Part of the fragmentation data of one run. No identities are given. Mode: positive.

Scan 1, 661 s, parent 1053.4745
226.9525 : 100; 362.9231 : 15
294.9321 : 12; 158.9617 : 11
430.9096 : 10

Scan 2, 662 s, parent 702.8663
226.9499 : 100; 158.9639 : 25
362.9214 : 11; 294.9366 : 6
430.9200 : 5; 226.8878 : 5
227.9498 : 5; 335.1792 : 4

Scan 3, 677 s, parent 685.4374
685.4338 : 100; 619.5262 : 11
226.9557 : 11; 619.4682 : 5

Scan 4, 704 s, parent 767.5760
226.9494 : 100; 362.9291 : 13
158.9636 : 12; 430.9018 : 10
699.5720 : 9; 430.9286 : 7
294.9329 : 5; 700.5698 : 5
362.8885 : 4

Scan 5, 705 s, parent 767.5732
226.9513 : 100; 158.9609 : 16
362.9254 : 14; 430.9126 : 9
699.5935 : 9; 294.9342 : 7
700.5793 : 4

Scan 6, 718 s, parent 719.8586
349.2002 : 100; 226.9497 : 69
717.5418 : 36; 350.2006 : 27
158.9636 : 13; 243.9103 : 9
200.9510 : 9; 176.0637 : 8
243.9479 : 7; 311.9203 : 6
312.0424 : 6; 244.9634 : 6
362.9348 : 6; 294.9495 : 6

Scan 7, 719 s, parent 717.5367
349.1941 : 100; 226.9488 : 54
350.1961 : 25; 158.9586 : 22
349.1462 : 11; 647.5597 : 10
176.0545 : 7; 172.0356 : 6
351.2010 : 6; 239.9616 : 5
223.1015 : 4; 243.9458 : 4
135.0000 : 4

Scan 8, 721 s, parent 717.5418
349.1946 : 100; 226.9493 : 55
717.5325 : 47; 350.1996 : 21
158.9610 : 10; 243.9366 : 10
349.1348 : 10; 175.0189 : 6
134.9984 : 5; 176.0497 : 5
175.9518 : 4

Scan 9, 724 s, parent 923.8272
226.9500 : 100; 158.9615 : 21
362.9315 : 18; 243.9375 : 16
430.9077 : 16; 379.9218 : 13
447.9069 : 13; 294.9126 : 10
294.9367 : 10; 200.9535 : 8
515.9057 : 8; 362.9013 : 7
309.9842 : 7; 135.0017 : 6

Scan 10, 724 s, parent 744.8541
200.9494 : 100; 270.9799 : 53
226.9502 : 37; 336.9276 : 24
134.9993 : 13; 158.9630 : 11
430.9218 : 10; 362.9237 : 10
404.9186 : 9; 268.9318 : 7
673.5571 : 7; 134.0129 : 7
406.9523 : 7; 337.2048 : 7

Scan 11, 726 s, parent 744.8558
200.9517 : 100; 226.9513 : 34
270.9730 : 20; 336.9086 : 14
336.9261 : 14; 404.9194 : 11
135.0026 : 10; 158.9655 : 9
472.8656 : 7; 268.9532 : 7
430.9131 : 6; 265.9551 : 5
542.9442 : 5; 743.3549 : 5

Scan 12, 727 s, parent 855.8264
226.9516 : 100; 243.9395 : 25
362.9283 : 17; 294.9243 : 14
379.9122 : 14; 200.9525 : 13
158.9444 : 11; 447.9046 : 9
158.9633 : 9; 310.9231 : 8
430.9073 : 8; 378.9189 : 8
184.0692 : 8; 311.9229 : 7

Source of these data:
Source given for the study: animalia
MS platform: maXis
Preparation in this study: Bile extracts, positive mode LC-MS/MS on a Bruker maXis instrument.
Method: positive mode LC-MS/MS, maXis
Material: bile
Study: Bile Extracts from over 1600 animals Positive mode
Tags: Bile Acids, Animals, Bile Salts
